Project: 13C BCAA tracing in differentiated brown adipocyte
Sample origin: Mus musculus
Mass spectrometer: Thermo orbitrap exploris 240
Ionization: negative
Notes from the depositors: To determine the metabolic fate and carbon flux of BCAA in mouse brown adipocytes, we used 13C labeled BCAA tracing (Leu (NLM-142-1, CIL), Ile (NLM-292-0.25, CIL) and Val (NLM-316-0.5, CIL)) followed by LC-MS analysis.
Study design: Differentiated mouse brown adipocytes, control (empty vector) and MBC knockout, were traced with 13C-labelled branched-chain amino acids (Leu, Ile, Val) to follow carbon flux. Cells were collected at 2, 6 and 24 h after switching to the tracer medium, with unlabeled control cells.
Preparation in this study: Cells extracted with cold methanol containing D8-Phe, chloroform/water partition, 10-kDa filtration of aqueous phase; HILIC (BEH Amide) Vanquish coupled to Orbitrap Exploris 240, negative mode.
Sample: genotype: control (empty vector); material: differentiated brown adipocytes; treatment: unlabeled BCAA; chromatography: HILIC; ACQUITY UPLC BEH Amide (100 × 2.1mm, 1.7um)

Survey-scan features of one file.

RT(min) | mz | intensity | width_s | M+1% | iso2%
0.63 | 126.9957 | 7.4e5 | 4 | - | -
0.63 | 255.9633 | 6.0e5 | 3 | - | -
0.63 | 349.2050 | 5.4e5 | 3 | - | -
0.63 | 203.0869 | 4.6e5 | 6 | - | -
0.63 | 425.0537 | 4.0e5 | 3 | - | -
0.63 | 281.1250 | 3.7e5 | 4 | 37 | -
0.63 | 251.0597 | 3.4e5 | 3 | - | -
0.63 | 158.9391 | 3.3e5 | 14 | - | -
0.63 | 225.1499 | 3.2e5 | 3 | - | -
0.63 | 142.0203 | 2.5e5 | 18 | - | -
0.63 | 292.9461 | 2.4e5 | 4 | - | -
0.63 | 310.9021 | 2.4e5 | 8 | - | -
0.63 | 119.0171 | 2.3e5 | 27 | - | -
0.63 | 374.8941 | 1.8e5 | 9 | - | -
0.63 | 149.9945 | 1.7e5 | 13 | - | -
0.63 | 396.9307 | 1.6e5 | 6 | - | -
0.63 | 75.0087 | 1.4e5 | 24 | - | -
0.63 | 180.0303 | 1.3e5 | 5 | - | -
0.63 | 111.9472 | 1.3e5 | 23 | - | -
0.63 | 203.0327 | 8.4e4 | 10 | - | -
0.65 | 353.0485 | 1.1e6 | 5 | - | -
0.65 | 172.9579 | 8.1e5 | 6 | - | -
0.65 | 151.0877 | 7.0e5 | 3 | - | -
0.65 | 232.9248 | 6.5e5 | 5 | - | -
0.65 | 204.9732 | 6.2e5 | 3 | - | -
0.65 | 314.9281 | 4.5e5 | 4 | - | -
0.65 | 181.9917 | 3.9e5 | 3 | - | -
0.65 | 254.9612 | 3.7e5 | 5 | - | -
0.65 | 285.0441 | 3.3e5 | 5 | - | -
0.65 | 182.9887 | 2.4e5 | 13 | - | -
0.65 | 373.0629 | 2.4e5 | 5 | - | -
0.65 | 154.9474 | 2.1e5 | 6 | - | -
0.65 | 238.0180 | 1.8e5 | 4 | - | -
0.65 | 232.9792 | 1.2e5 | 8 | - | -
0.65 | 397.0385 | 1.2e5 | 4 | - | -
0.65 | 196.9943 | 9.8e4 | 9 | - | -
0.65 | 233.9243 | 9.4e4 | 4 | - | -
0.65 | 203.0886 | 9.0e4 | 5 | - | -
0.66 | 115.0401 | 6.3e5 | 4 | - | -
0.66 | 298.0465 | 4.8e5 | 5 | - | -
0.66 | 84.9512 | 4.7e5 | 4 | - | -
0.66 | 499.3280 | 2.4e5 | 3 | - | -
0.66 | 166.0146 | 1.7e5 | 9 | - | -
0.66 | 129.0306 | 1.2e5 | 21 | - | -
0.66 | 336.9644 | 1.1e5 | 7 | - | -
0.66 | 131.9444 | 9.3e4 | 13 | - | -
0.68 | 135.9452 | 8.3e5 | 5 | - | -
0.68 | 169.0870 | 3.2e5 | 4 | - | -
0.68 | 137.9406 | 2.8e5 | 7 | - | -
0.68 | 155.0715 | 2.1e5 | 5 | - | -
0.69 | 149.0096 | 1.0e6 | 5 | - | -
0.69 | 272.0965 | 8.7e5 | 4 | - | -
0.69 | 130.9442 | 7.5e5 | 11 | - | -
0.69 | 119.9470 | 5.8e5 | 9 | - | -
0.69 | 115.9208 | 5.4e5 | 12 | - | -
0.69 | 528.0705 | 4.3e5 | 4 | 37 | -
0.69 | 155.0615 | 2.1e5 | 5 | - | -
0.69 | 200.0468 | 1.7e5 | 5 | - | -
0.69 | 237.1497 | 1.6e5 | 5 | - | -
0.69 | 100.9336 | 9.1e4 | 9 | - | -
0.71 | 454.0515 | 1.1e6 | 4 | 23 | -
0.71 | 253.1421 | 9.1e5 | 3 | - | -
0.71 | 196.0252 | 8.2e5 | 3 | - | -
0.71 | 144.0455 | 5.3e5 | 4 | - | -
0.71 | 160.9142 | 4.0e5 | 3 | - | -
0.71 | 193.0871 | 3.2e5 | 4 | - | -
0.71 | 154.0636 | 1.6e5 | 5 | - | -
0.71 | 197.0820 | 1.3e5 | 8 | - | -
0.72 | 269.2124 | 1.2e6 | 3 | - | -
0.72 | 207.0121 | 1.2e6 | 3 | - | -
0.72 | 269.1396 | 1.1e6 | 4 | - | -
0.72 | 207.0696 | 1.1e6 | 4 | - | -
0.72 | 372.0627 | 1.0e6 | 6 | - | -
0.72 | 239.0777 | 8.1e5 | 4 | - | -
0.72 | 221.0671 | 8.0e5 | 4 | - | -
0.72 | 365.2671 | 6.9e5 | 4 | - | -
0.72 | 309.1710 | 6.7e5 | 3 | - | -
0.72 | 461.3122 | 6.5e5 | 4 | - | -
0.72 | 177.0406 | 6.4e5 | 3 | - | -
0.72 | 301.0060 | 6.1e5 | 3 | - | -
0.72 | 202.0868 | 5.6e5 | 4 | - | -
0.72 | 257.1397 | 4.2e5 | 6 | - | -
0.72 | 226.0073 | 4.1e5 | 4 | - | -
0.72 | 223.1341 | 3.8e5 | 3 | - | -
0.72 | 227.0046 | 3.7e5 | 4 | - | -
0.72 | 340.2100 | 3.3e5 | 4 | - | -
0.72 | 156.9969 | 2.9e5 | 4 | - | -
0.72 | 287.1141 | 2.6e5 | 3 | - | -
0.72 | 183.1390 | 2.5e5 | 4 | - | -
0.72 | 79.9573 | 2.5e5 | 31 | - | -
0.72 | 235.1817 | 2.4e5 | 5 | - | -
0.72 | 345.1551 | 2.4e5 | 3 | - | -
0.72 | 227.9974 | 2.4e5 | 4 | - | -
0.72 | 269.1762 | 2.2e5 | 3 | - | -
0.72 | 239.0926 | 2.1e5 | 3 | - | -
0.72 | 301.1301 | 1.7e5 | 5 | - | -
0.72 | 248.0235 | 1.4e5 | 4 | - | -
0.72 | 368.2415 | 1.3e5 | 3 | - | -
0.72 | 311.2958 | 1.2e5 | 7 | - | -
0.74 | 217.0031 | 1.1e6 | 4 | - | -
0.74 | 238.9592 | 6.1e5 | 8 | - | -
0.74 | 306.0141 | 5.7e5 | 3 | - | -
0.74 | 382.0117 | 2.7e5 | 3 | - | -
0.74 | 134.8947 | 2.4e5 | 10 | - | -
0.74 | 201.0257 | 2.3e5 | 6 | - | -
0.74 | 374.8795 | 1.0e5 | 3 | - | -
0.75 | 356.1711 | 1.2e6 | 4 | - | -
0.75 | 225.9267 | 7.4e5 | 5 | - | -
0.75 | 143.9915 | 6.7e5 | 6 | - | -
0.75 | 401.8985 | 6.4e5 | 3 | - | -
0.75 | 162.9399 | 5.8e5 | 6 | - | -
0.75 | 332.8954 | 4.5e5 | 5 | - | -
0.75 | 417.8725 | 4.1e5 | 5 | - | -
0.75 | 243.8994 | 4.0e5 | 5 | - | -
0.75 | 143.0714 | 3.3e5 | 4 | - | -
0.75 | 193.0507 | 2.2e5 | 8 | - | -
0.75 | 247.9176 | 2.1e5 | 3 | - | -
0.75 | 235.9737 | 1.9e5 | 8 | - | -
0.75 | 245.8948 | 1.8e5 | 3 | - | -
0.75 | 502.8505 | 1.6e5 | 3 | - | -
0.75 | 169.0173 | 1.5e5 | 7 | - | -
0.75 | 204.9539 | 1.4e5 | 16 | - | -
0.75 | 534.1278 | 1.4e5 | 3 | - | -
0.75 | 148.9702 | 1.2e5 | 9 | - | -
0.75 | 512.1458 | 9.8e4 | 3 | - | -
0.75 | 508.3128 | 9.7e4 | 3 | - | -
0.77 | 161.9136 | 4.2e5 | 5 | - | -
0.77 | 124.9840 | 2.6e5 | 6 | - | -
0.77 | 374.9362 | 8.3e4 | 4 | - | -
0.78 | 289.9590 | 7.7e5 | 6 | - | -
0.78 | 242.1010 | 1.5e5 | 4 | - | -
0.78 | 248.0177 | 1.2e5 | 8 | - | -
0.78 | 305.9330 | 1.1e5 | 6 | - | -
0.78 | 351.0328 | 8.0e4 | 8 | - | -
0.78 | 126.9360 | 7.9e4 | 5 | - | -
0.79 | 253.1115 | 4.4e5 | 5 | - | -
0.79 | 229.1446 | 2.9e5 | 6 | 17 | -
0.79 | 225.1110 | 2.6e5 | 10 | 14 | -
0.79 | 292.0150 | 1.3e5 | 5 | - | -
0.79 | 245.0432 | 1.3e5 | 7 | - | -
0.79 | 321.1297 | 9.9e4 | 5 | - | -
0.79 | 91.0553 | 9.3e4 | 12 | - | -
0.81 | 206.9613 | 6.9e5 | 9 | - | -
0.81 | 179.0381 | 3.1e5 | 11 | - | -
0.81 | 286.9845 | 2.7e5 | 6 | - | -
0.81 | 213.1497 | 2.5e5 | 8 | 14 | -
0.81 | 241.0216 | 2.1e5 | 10 | - | -
0.81 | 284.9705 | 2.0e5 | 6 | - | -
0.81 | 116.9725 | 1.7e5 | 22 | - | -
0.81 | 287.9450 | 1.5e5 | 8 | - | -
0.81 | 237.0803 | 1.5e5 | 7 | - | -
0.81 | 286.9676 | 1.1e5 | 7 | - | -
0.81 | 289.9421 | 9.8e4 | 6 | - | -
0.81 | 294.0122 | 8.9e4 | 7 | - | -
0.82 | 158.9774 | 7.5e5 | 9 | 8 | 64
0.82 | 379.2519 | 3.8e5 | 5 | - | -
0.82 | 299.1866 | 8.9e4 | 9 | - | -
0.83 | 337.0239 | 2.3e5 | 4 | - | -
0.83 | 262.9400 | 9.0e4 | 5 | - | -
0.83 | 357.0257 | 8.9e4 | 4 | - | -
0.83 | 155.9859 | 8.3e4 | 5 | - | -
0.85 | 351.2205 | 9.8e5 | 6 | 17 | -
0.85 | 190.9486 | 6.2e5 | 5 | - | -
0.85 | 253.2174 | 4.2e5 | 5 | - | -
0.86 | 241.2174 | 3.2e5 | 5 | - | -
0.86 | 407.2776 | 1.4e5 | 4 | - | -
0.86 | 137.0245 | 1.2e5 | 6 | - | -
0.86 | 175.0612 | 9.2e4 | 6 | - | -
0.88 | 227.2017 | 9.5e5 | 5 | 14 | -
0.88 | 263.1290 | 3.5e5 | 8 | - | -
0.88 | 201.9063 | 1.1e5 | 25 | - | -
0.88 | 203.0563 | 1.0e5 | 15 | - | -
0.88 | 357.0081 | 9.5e4 | 8 | - | -
0.88 | 225.1860 | 8.9e4 | 5 | - | -
0.89 | 149.0245 | 1.3e5 | 13 | - | -
0.89 | 315.0853 | 1.0e5 | 11 | - | -
0.91 | 187.0144 | 1.0e6 | 12 | 7 | 35
0.91 | 230.0073 | 3.5e5 | 13 | - | -
0.91 | 363.1034 | 2.6e5 | 8 | - | -
0.91 | 293.0621 | 2.2e5 | 11 | - | -
0.91 | 339.0589 | 2.0e5 | 10 | - | -
0.91 | 213.1859 | 1.7e5 | 7 | - | -
0.91 | 275.0458 | 1.3e5 | 12 | - | -
0.91 | 271.9921 | 1.3e5 | 12 | - | -
0.91 | 482.2948 | 7.8e4 | 15 | - | -
0.92 | 202.9885 | 1.9e5 | 11 | - | -
0.92 | 71.0139 | 1.8e5 | 6 | - | -
0.92 | 206.9969 | 1.6e5 | 16 | - | -
0.92 | 297.0832 | 1.3e5 | 4 | - | -
0.92 | 263.0232 | 1.1e5 | 8 | - | -
0.94 | 135.9452 | 6.0e5 | 151 | - | -
0.94 | 112.0041 | 5.7e5 | 26 | - | -
0.94 | 227.0329 | 3.2e5 | 11 | - | -
0.94 | 277.0177 | 2.7e5 | 8 | - | -
0.94 | 137.9406 | 2.6e5 | 25 | - | -
0.94 | 127.0037 | 2.0e5 | 10 | - | -
0.94 | 173.0720 | 1.6e5 | 6 | - | -
0.94 | 217.0619 | 1.5e5 | 4 | - | -
0.94 | 299.0111 | 1.5e5 | 12 | - | -
0.94 | 449.1198 | 1.5e5 | 9 | - | -
0.94 | 205.0718 | 1.4e5 | 12 | - | -
0.94 | 382.0519 | 1.3e5 | 10 | - | -
0.94 | 356.0690 | 1.0e5 | 15 | - | -
0.94 | 128.0718 | 9.3e4 | 10 | - | -
0.94 | 305.1243 | 9.2e4 | 11 | - | -
0.94 | 312.0799 | 8.1e4 | 15 | - | -
0.95 | 129.0517 | 9.2e5 | 11 | - | -
0.95 | 112.9551 | 7.6e5 | 10 | - | -
0.95 | 133.9918 | 5.6e5 | 10 | - | -
0.95 | 129.0496 | 5.5e5 | 5 | - | -
0.95 | 366.0780 | 4.2e5 | 9 | 16 | -
0.95 | 129.0621 | 3.8e5 | 5 | - | -
0.95 | 415.3215 | 3.3e5 | 3 | - | -
0.95 | 267.0908 | 2.9e5 | 11 | - | -
0.95 | 129.0463 | 2.6e5 | 9 | - | -
0.95 | 95.9523 | 2.2e5 | 12 | - | -
0.95 | 185.1547 | 1.8e5 | 4 | - | -
0.95 | 239.0959 | 1.6e5 | 4 | - | -
0.95 | 295.1529 | 1.5e5 | 7 | - | -
0.95 | 518.1233 | 1.0e5 | 7 | - | -
0.95 | 277.0930 | 8.8e4 | 6 | - | -
0.95 | 204.9855 | 8.1e4 | 6 | - | -
0.95 | 169.0482 | 8.0e4 | 10 | - | -
0.96 | 171.1391 | 9.7e5 | 4 | 8 | -
0.96 | 101.0608 | 8.9e5 | 12 | 5 | -
0.96 | 225.0077 | 8.5e5 | 4 | - | -
0.96 | 433.1456 | 5.9e5 | 9 | 20 | -
0.96 | 373.0809 | 4.8e5 | 4 | - | -
0.96 | 203.9625 | 4.6e5 | 4 | - | -
0.96 | 203.0847 | 4.3e5 | 10 | - | -
0.96 | 225.0436 | 2.9e5 | 10 | - | -
0.96 | 307.1765 | 2.8e5 | 4 | - | -
0.96 | 306.0142 | 2.6e5 | 5 | - | -
0.96 | 205.9596 | 2.5e5 | 4 | - | -
0.96 | 280.1039 | 2.3e5 | 4 | - | -
0.96 | 202.0638 | 2.3e5 | 6 | - | -
0.96 | 255.0876 | 1.9e5 | 12 | - | -
0.96 | 344.2187 | 1.9e5 | 4 | - | -
0.96 | 377.2178 | 1.7e5 | 4 | - | -
0.96 | 273.0982 | 1.2e5 | 9 | - | -
0.96 | 585.1910 | 1.1e5 | 6 | - | -
0.96 | 341.0559 | 1.0e5 | 5 | - | -
0.96 | 457.3031 | 1.0e5 | 11 | - | -
0.96 | 355.0330 | 8.6e4 | 7 | - | -
0.96 | 202.0588 | 8.2e4 | 10 | - | -
0.96 | 213.0154 | 8.2e4 | 13 | - | -
0.98 | 297.0748 | 6.5e5 | 9 | 20 | -
0.98 | 203.0743 | 6.3e5 | 11 | - | -
0.98 | 278.9950 | 2.1e5 | 4 | - | -
0.98 | 121.9441 | 1.8e5 | 28 | - | -
0.98 | 275.0208 | 1.6e5 | 5 | - | -
0.98 | 207.0873 | 1.5e5 | 3 | - | -
0.98 | 299.2594 | 1.0e5 | 6 | - | -
0.98 | 287.0451 | 1.0e5 | 8 | - | -
0.98 | 85.0659 | 9.6e4 | 8 | - | -
0.98 | 130.9573 | 8.2e4 | 10 | - | -
0.99 | 202.0701 | 4.5e5 | 17 | - | -
0.99 | 119.9470 | 4.4e5 | 63 | - | -
0.99 | 332.9051 | 3.0e5 | 4 | - | -
0.99 | 334.9022 | 2.7e5 | 6 | - | -
0.99 | 336.8993 | 1.9e5 | 3 | - | -
0.99 | 495.0382 | 1.7e5 | 5 | - | -
0.99 | 427.9710 | 1.1e5 | 7 | - | -
0.99 | 292.0150 | 1.1e5 | 4 | - | -
0.99 | 154.0371 | 1.0e5 | 10 | - | -
0.99 | 294.0124 | 1.0e5 | 4 | - | -
0.99 | 167.8368 | 9.6e4 | 22 | - | -
0.99 | 159.1027 | 7.9e4 | 10 | - | -
1.01 | 202.0724 | 1.1e6 | 8 | - | -
1.01 | 129.0599 | 8.3e5 | 13 | - | -
1.01 | 493.0418 | 2.8e5 | 5 | - | -
1.01 | 344.9903 | 2.3e5 | 10 | - | -
1.01 | 202.0670 | 2.3e5 | 10 | - | -
1.01 | 130.0558 | 1.4e5 | 11 | - | -
1.01 | 253.1115 | 1.2e5 | 8 | - | -
1.01 | 92.9280 | 1.1e5 | 42 | - | -
1.01 | 363.1656 | 9.3e4 | 4 | - | -
1.01 | 398.9549 | 9.0e4 | 7 | - | -
1.01 | 297.2438 | 8.1e4 | 11 | - | -
1.02 | 356.9699 | 3.8e5 | 7 | 17 | 59
1.02 | 505.0938 | 1.2e5 | 4 | - | -
1.02 | 121.9998 | 8.6e4 | 36 | - | -
1.04 | 148.0405 | 6.8e5 | 23 | 10 | -
1.04 | 146.0248 | 3.0e5 | 33 | - | -
1.04 | 552.9377 | 1.3e5 | 6 | - | -
1.04 | 425.9739 | 1.2e5 | 8 | - | -
1.04 | 202.1130 | 8.6e4 | 4 | - | -
1.04 | 201.0259 | 8.6e4 | 8 | - | -
1.05 | 202.0950 | 1.7e5 | 11 | - | -
1.05 | 178.9231 | 1.1e5 | 9 | - | -
1.07 | 129.0195 | 8.1e5 | 5 | - | -
1.07 | 190.9427 | 5.2e5 | 4 | - | -
1.07 | 187.0422 | 4.6e5 | 46 | - | -
1.07 | 195.0080 | 3.9e5 | 12 | - | -
1.07 | 554.9347 | 2.2e5 | 7 | - | -
1.07 | 222.9126 | 1.7e5 | 11 | - | -
1.07 | 422.0779 | 1.2e5 | 12 | - | -
1.07 | 278.0567 | 1.1e5 | 4 | - | -
1.07 | 97.0407 | 8.5e4 | 15 | - | -
1.08 | 202.0673 | 5.5e5 | 10 | - | -
1.08 | 106.0411 | 4.3e5 | 11 | - | -
1.08 | 295.1148 | 1.2e5 | 5 | - | -
1.08 | 319.0149 | 1.1e5 | 26 | - | -
1.08 | 85.9996 | 9.9e4 | 3 | - | -
1.08 | 292.1403 | 9.1e4 | 3 | - | -
1.10 | 188.9431 | 4.3e5 | 4 | - | -
1.10 | 253.1446 | 2.4e5 | 10 | - | -
1.10 | 274.9490 | 2.2e5 | 16 | - | -
1.10 | 264.8814 | 1.8e5 | 16 | - | -
1.10 | 454.0003 | 1.3e5 | 9 | - | -
1.10 | 219.0875 | 1.2e5 | 7 | - | -
1.10 | 149.9867 | 1.2e5 | 14 | - | -
1.10 | 321.9894 | 1.0e5 | 4 | - | -
1.10 | 499.0143 | 9.7e4 | 10 | - | -
1.10 | 382.0111 | 9.6e4 | 7 | - | -
1.10 | 333.8853 | 9.5e4 | 47 | - | -
1.10 | 422.8574 | 8.1e4 | 7 | - | -
1.11 | 190.9429 | 9.0e5 | 9 | - | -
1.11 | 438.0265 | 7.0e5 | 8 | 15 | -
1.11 | 124.9716 | 6.3e5 | 8 | - | -
1.11 | 401.8955 | 5.4e5 | 10 | - | -
1.11 | 192.9529 | 4.6e5 | 11 | - | -
1.11 | 190.9383 | 2.5e5 | 9 | - | -
1.11 | 564.9903 | 2.1e5 | 10 | 47 | 67
1.11 | 216.9848 | 2.1e5 | 7 | - | -
1.11 | 193.1080 | 1.9e5 | 9 | - | -
1.11 | 223.9273 | 1.4e5 | 10 | - | -
1.11 | 149.9593 | 1.3e5 | 10 | - | -
1.11 | 447.0788 | 1.1e5 | 8 | - | -
1.11 | 630.8042 | 9.1e4 | 8 | - | -
1.11 | 416.0220 | 8.2e4 | 24 | - | -
1.12 | 246.9103 | 9.8e5 | 13 | - | -
1.12 | 119.9761 | 9.2e5 | 24 | - | -
1.12 | 248.9073 | 9.1e5 | 16 | 10 | 37
1.12 | 326.9867 | 4.6e5 | 14 | 16 | 69
1.12 | 88.0040 | 4.5e5 | 50 | - | -
1.12 | 277.9234 | 3.1e5 | 12 | - | -
1.12 | 383.9076 | 2.7e5 | 9 | - | -
1.12 | 614.8305 | 2.6e5 | 10 | 25 | 72
1.12 | 202.0953 | 2.2e5 | 10 | - | -
1.12 | 188.9670 | 2.1e5 | 7 | - | -
1.12 | 411.0076 | 1.9e5 | 6 | - | -
1.12 | 127.0402 | 1.9e5 | 5 | - | -
1.12 | 485.8702 | 1.6e5 | 7 | - | -
1.12 | 358.9063 | 1.2e5 | 17 | - | -
1.12 | 144.9580 | 1.2e5 | 5 | - | -
1.12 | 192.9402 | 1.2e5 | 7 | - | -
1.12 | 237.0805 | 1.2e5 | 10 | - | -
1.12 | 201.0071 | 1.1e5 | 28 | - | -
1.12 | 289.9802 | 1.1e5 | 10 | - | -
1.12 | 331.8883 | 1.1e5 | 14 | - | -
1.12 | 443.1034 | 9.8e4 | 4 | - | -
1.12 | 369.0141 | 9.6e4 | 7 | - | -
1.12 | 350.8898 | 8.3e4 | 10 | - | -
1.12 | 84.0091 | 8.0e4 | 29 | - | -
1.14 | 272.9519 | 1.2e6 | 15 | 10 | -
1.14 | 418.8633 | 6.5e5 | 10 | 20 | 54
1.14 | 406.8834 | 5.8e5 | 10 | - | -
1.14 | 384.9013 | 3.3e5 | 10 | - | -
1.14 | 158.9391 | 2.2e5 | 32 | - | -
1.14 | 474.0978 | 2.0e5 | 9 | - | -
1.14 | 186.0456 | 1.7e5 | 29 | - | -
1.14 | 288.9337 | 1.5e5 | 17 | - | -
1.14 | 190.9626 | 1.5e5 | 11 | - | -
1.14 | 262.8842 | 1.5e5 | 17 | - | -
1.14 | 129.0314 | 1.4e5 | 27 | - | -
1.14 | 202.9771 | 1.3e5 | 21 | - | -
1.14 | 166.0622 | 9.8e4 | 10 | - | -
1.14 | 360.9034 | 9.5e4 | 10 | - | -
1.14 | 165.0193 | 8.8e4 | 26 | - | -
1.14 | 431.3165 | 8.4e4 | 10 | - | -
1.15 | 163.0401 | 1.1e6 | 5 | - | -
1.15 | 284.9397 | 9.9e5 | 15 | 7 | 76
1.15 | 203.0742 | 9.2e5 | 10 | - | -
1.15 | 365.0198 | 6.2e5 | 8 | 13 | 58
1.15 | 203.0862 | 5.5e5 | 45 | - | -
1.15 | 147.9622 | 5.4e5 | 12 | - | -
1.15 | 416.8661 | 5.1e5 | 11 | - | -
1.15 | 79.9573 | 3.7e5 | 8 | - | -
1.15 | 85.0295 | 3.4e5 | 36 | - | -
1.15 | 201.0707 | 2.1e5 | 14 | - | -
1.15 | 286.9288 | 2.1e5 | 14 | - | -
1.15 | 288.9260 | 1.9e5 | 9 | - | -
1.15 | 487.8670 | 1.6e5 | 10 | - | -
1.15 | 460.8481 | 1.6e5 | 11 | - | -
1.15 | 224.9097 | 1.6e5 | 10 | - | -
1.15 | 612.8333 | 1.6e5 | 9 | - | -
1.15 | 618.8246 | 1.3e5 | 10 | - | -
1.15 | 83.0251 | 1.1e5 | 23 | - | -
1.15 | 309.9530 | 1.1e5 | 10 | - | -
1.15 | 91.0553 | 9.8e4 | 8 | - | -
1.15 | 523.0045 | 8.7e4 | 9 | - | -
1.15 | 351.0042 | 8.4e4 | 7 | - | -
1.17 | 269.0800 | 1.3e5 | 8 | - | -
1.17 | 184.9384 | 1.3e5 | 10 | - | -
1.17 | 229.1446 | 1.1e5 | 11 | - | -
1.17 | 185.0126 | 1.0e5 | 8 | - | -
1.17 | 247.9136 | 8.7e4 | 10 | - | -
1.17 | 325.0068 | 7.8e4 | 10 | - | -
1.18 | 188.9592 | 6.7e5 | 9 | - | -
